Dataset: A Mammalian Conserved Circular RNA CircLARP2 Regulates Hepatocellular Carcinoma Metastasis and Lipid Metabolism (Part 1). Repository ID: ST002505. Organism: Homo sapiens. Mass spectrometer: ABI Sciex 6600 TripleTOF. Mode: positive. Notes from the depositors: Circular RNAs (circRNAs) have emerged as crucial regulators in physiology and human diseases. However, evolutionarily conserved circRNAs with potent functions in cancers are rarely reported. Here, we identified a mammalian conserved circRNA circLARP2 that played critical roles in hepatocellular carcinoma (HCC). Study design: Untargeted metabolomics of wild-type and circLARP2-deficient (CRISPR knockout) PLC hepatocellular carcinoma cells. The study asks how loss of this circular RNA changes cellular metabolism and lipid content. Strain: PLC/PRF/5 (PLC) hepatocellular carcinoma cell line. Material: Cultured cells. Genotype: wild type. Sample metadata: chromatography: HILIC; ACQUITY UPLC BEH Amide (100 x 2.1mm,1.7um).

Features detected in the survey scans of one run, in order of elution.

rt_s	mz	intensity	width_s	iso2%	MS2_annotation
547	1509.135	1.2e8	5	44
549	703.573	4.3e9	8	11
549	1406.140	2.1e8	5	43
549	725.555	6.3e7	9	10
549	770.567	5.4e7	15	16	C43H80NO8P [M+H]+
550	1535.150	4.1e7	6	46
550	1513.099	2.6e7	6	-
551	1409.100	1.1e8	7	37
553	832.583	8.1e8	9	16	C48H82NO8P [M+H]+
554	706.536	2.3e9	7	11	PC 30:0, C38H76NO8P [M+H]+
554	1412.063	1.3e8	5	37
554	1538.112	6.0e7	6	50
554	728.519	2.9e7	5	-
554	790.573	7.4e7	8	-	C46H81NO7P+
554	520.508	2.3e7	9	-	C34H66NO2+
556	862.623	3.7e7	7	17	Hex2Cer 34:1;O2, C46H87NO13 [M+H]+
556	776.578	3.0e7	5	-
557	1438.081	8.6e7	5	45
557	836.542	9.2e7	6	17	PS 40:6, C46H78NO10P [M+H]+
557	577.518	5.0e7	5	-	C37H69O4+
557	651.533	2.9e7	7	14	C43H72O5 [M+H-H2O]+
558	603.533	7.0e7	9	10	C39H71O4+
558	766.573	6.7e7	7	14	C44H81NO7P+
558	678.541	2.4e7	6	14	C37H76NO7P [M+H]+
559	754.534	3.1e7	10	-
560	729.588	6.2e7	8	13	C41H82N2O6P+
562	732.552	6.8e9	9	11
562	1464.097	4.4e8	8	42
562	627.533	2.4e8	8	12
562	887.561	3.6e7	8	16
564	904.589	4.0e7	8	20
565	1514.113	7.6e7	6	-
566	782.567	1.1e9	6	14
566	764.520	1.8e8	6	12	PE 38:6, C43H74NO8P [M+H]+
566	623.502	5.0e7	6	-	C41H67O4+
567	1490.113	1.8e8	9	47
567	1540.129	6.0e7	8	51
568	762.526	3.9e7	12	-	PS 34:1, C40H76NO10P [M+H]+
570	758.567	3.7e9	17	13	C42H81NO8P+
570	808.583	6.4e8	8	14
570	1516.128	1.2e8	8	45
570	1566.145	4.2e7	7	48
571	577.518	6.1e7	9	10	C37H69O4+
571	649.518	5.4e7	7	-
572	722.510	8.9e7	7	12	C41H73NO7P+
572	790.536	2.2e8	7	14	C45H77NO8P+
574	834.599	1.3e8	7	18	C48H84NO8P [M+H]+
575	790.572	1.2e9	7	15	C46H81NO7P+
575	1522.118	3.3e7	5	53
576	1548.135	6.6e7	6	53
577	720.552	1.8e8	8	12	C39H79NO8P+
577	748.526	2.6e7	7	17
579	705.589	4.2e8	8	12	C39H82N2O6P+
579	540.534	9.7e7	8	7	C34H70NO3+
579	520.508	5.3e7	6	6	C34H66NO2+
579	780.549	2.3e7	15	-	C42H80NNaO8P+
580	682.560	9.2e7	7	12	C40H77NO8 [M+H-H2O]+
580	700.571	4.8e7	7	12	HexCer 34:1;O2, C40H77NO8 [M+H]+
580	1574.150	2.7e7	8	62
581	816.588	4.9e8	7	-	C48H82NO7P [M+H]+
581	1543.149	4.8e7	8	-
582	690.505	1.8e8	8	9
582	820.583	3.7e7	6	-	C47H82NO8P [M+H]+
583	784.583	1.5e9	10	13
583	549.487	8.7e7	8	9	C35H65O4+
583	1542.145	5.3e7	8	-
583	770.568	4.3e7	7	-	C43H81NO8P+
583	1544.152	2.5e7	7	12
584	1568.161	2.4e7	6	48
586	740.521	2.6e8	7	12	C41H75NO8P+
586	599.502	8.5e7	5	11
587	690.541	5.9e8	7	-	PC O-30:1, C38H76NO7P [M+H]+
588	792.588	9.3e8	7	15
588	717.589	1.2e8	6	10	SM 35:1;O2, C40H81N2O6P [M+H]+
590	575.502	1.1e8	9	-
590	796.583	4.2e7	8	16	C45H83NO8P+
590	720.552	4.6e8	7	11	C39H79NO8P+
590	716.521	2.7e8	7	11	C39H75NO8P+
590	629.549	4.9e7	10	16	C41H73O4+
591	818.604	5.5e8	7	15
591	766.536	3.4e8	7	14	C43H77NO8P+
591	834.599	1.2e8	8	16	C48H84NO8P [M+H]+
592	808.583	1.5e8	9	-
593	1194.816	1.0e8	5	32
593	625.518	8.7e7	7	10
593	860.615	3.4e7	9	20
594	792.552	2.8e7	6	16	C45H79NO8P+
595	716.557	9.4e8	9	-	C40H78NO7P [M+H]+
596	766.573	7.9e8	8	15	PC O-36:5, C44H80NO7P [M+H]+
596	1462.120	3.7e7	7	38
597	1492.130	5.3e7	6	-
597	1512.135	3.0e7	6	44
597	746.567	2.8e9	9	12	C41H80NO8P [M+H]+
597	692.557	2.8e8	9	9	C38H79NO7P+
599	748.525	1.2e9	6	13
599	607.507	8.6e7	6	9	C41H67O3+
599	1496.036	6.6e7	4	49
599	1494.083	4.9e7	6	-
599	1538.151	2.6e7	6	36
600	385.273	3.8e7	7	-	C25H37O3+
600	804.588	3.7e7	9	-	C47H82NO7P [M+H]+
600	364.260	2.9e7	6	-
601	792.588	6.0e8	9	-
602	796.582	3.7e7	6	-	C45H83NO8P+
604	772.583	1.7e9	8	13	C43H82NO8P [M+H]+
604	774.541	4.6e8	7	13	C45H77NO7P+
604	810.599	2.6e8	15	15	C46H84NO8P [M+H]+
604	742.536	1.4e8	8	10	C41H77NO8P+
604	601.518	4.6e7	9	-	C39H70O5 [M+H-H2O]+
604	633.523	3.6e7	7	8
604	822.598	3.4e7	7	15
605	1490.152	2.6e7	8	-
607	718.573	1.7e9	11	11	C40H80NO7P [M+H]+
610	768.588	6.8e8	9	14	C44H83NO7P+
610	742.572	4.4e8	8	-
610	766.536	8.9e7	8	-	C43H77NO8P+
611	625.518	2.5e7	8	-	C41H69O4+
612	794.604	6.7e8	8	14	C46H84NO7P [M+H]+
612	629.549	1.9e8	7	11
612	704.557	7.4e7	9	-	PC O-31:1, C39H78NO7P [M+H]+
612	804.588	6.8e7	7	-	C47H82NO7P [M+H]+
612	906.605	2.6e7	6	17	PI 38:3, C47H85O13P [M+NH4]+
615	820.619	1.2e8	8	15
616	798.599	8.5e7	11	17	C45H85NO8P+
617	834.599	7.1e8	6	-	C48H84NO8P [M+H]+
617	704.521	5.5e7	7	-	C38H75NO8P+
618	784.583	4.4e8	6	13
618	860.614	1.3e8	6	-
618	674.510	1.1e8	7	11
619	1448.045	3.8e7	6	47
619	563.502	2.6e7	7	-	C36H67O4+
619	724.526	7.1e8	7	11
619	583.507	5.8e7	6	12	C39H67O3+
619	780.588	5.3e7	7	13	C45H82NO7P [M+H]+
619	364.260	2.8e7	7	-
620	744.588	5.1e8	19	11
620	818.604	7.9e7	8	-
621	792.588	1.3e8	9	-
621	706.572	6.5e7	9	-	PC O-31:0, C39H80NO7P [M+H]+
624	750.541	3.8e8	7	13	C43H77NO7P+
624	836.612	1.8e8	11	17
624	704.557	1.7e8	7	-	PC O-31:1, C39H78NO7P [M+H]+
624	770.603	1.2e8	7	-
624	806.604	4.4e7	7	15	C47H84NO7P [M+H]+
624	700.526	4.3e7	7	10	C39H75NO7P+
624	762.542	3.8e7	7	-
624	609.523	3.0e7	7	-
624	734.568	2.2e9	6	12
624	731.605	4.2e8	6	11	C41H84N2O6P+
624	730.536	5.4e7	7	-	C40H77NO8P+
624	605.549	4.5e7	7	9	C39H73O4+
624	589.518	2.3e7	7	-	C38H69O4+
625	1468.129	4.5e7	5	50
626	776.557	4.1e7	7	11	C45H79NO7P+
626	1494.145	1.2e8	5	50
626	862.630	4.6e7	6	16	C50H88NO8P [M+H]+
626	782.565	2.4e7	9	-	C42H82NNaO8P+
628	730.573	7.0e7	7	-
630	1523.171	1.0e8	9	6
631	760.583	1.0e10	10	13	C42H82NO8P [M+H]+
632	1520.161	6.0e8	8	52
637	1546.177	2.9e8	8	-
637	1549.187	4.8e7	8	-
638	792.552	2.7e8	7	14	PE 40:6, C45H78NO8P [M+H]+
638	810.599	1.2e8	8	-	C46H84NO8P [M+H]+
638	1578.146	2.8e7	6	52
639	651.533	6.4e7	7	12	C43H72O5 [M+H-H2O]+
639	786.599	5.4e9	10	13	C44H85NO8P+
639	1572.192	2.0e8	8	49
639	836.615	8.9e7	8	-
641	790.558	4.7e7	14	-
641	605.549	4.0e7	11	-	C39H73O4+
641	264.268	5.3e7	7	-
642	520.508	2.7e8	6	9	Cer 34:1;O2, C34H67NO3 [M+H-H2O]+
642	732.588	1.6e8	9	11	C41H82NO7P [M+H]+
642	538.518	7.5e7	6	6	Cer 34:1;O2, C34H67NO3 [M+H]+
642	808.581	2.6e7	11	-
644	776.557	3.9e7	7	15	C45H79NO7P+
645	758.604	7.6e7	8	-
645	768.552	3.3e7	7	22
646	750.542	1.1e8	7	-	C43H77NO7P+
647	818.604	4.2e8	7	-
648	748.583	3.8e8	8	13	C41H82NO8P [M+H]+
648	770.603	5.8e7	16	-
648	631.565	5.9e7	7	11
650	812.615	3.9e8	10	15	C46H87NO8P+
650	768.588	1.5e8	7	-	PC O-36:4, C44H82NO7P [M+H]+
650	726.542	4.3e7	7	-
650	795.607	4.0e7	14	-
650	718.573	3.8e7	7	-	C40H80NO7P [M+H]+
651	796.619	9.9e7	12	10
653	577.518	4.7e8	6	10	C37H69O4+
653	718.536	1.0e9	6	11	C39H77NO8P+
653	1436.066	9.0e7	6	41
653	794.604	7.8e7	13	-	C46H84NO7P [M+H]+
653	733.621	2.9e7	6	17	C41H85N2O6P [M+H]+
654	764.572	3.6e7	7	-
655	663.452	4.1e8	7	11
655	708.510	7.5e7	7	14
655	607.390	5.3e7	5	8
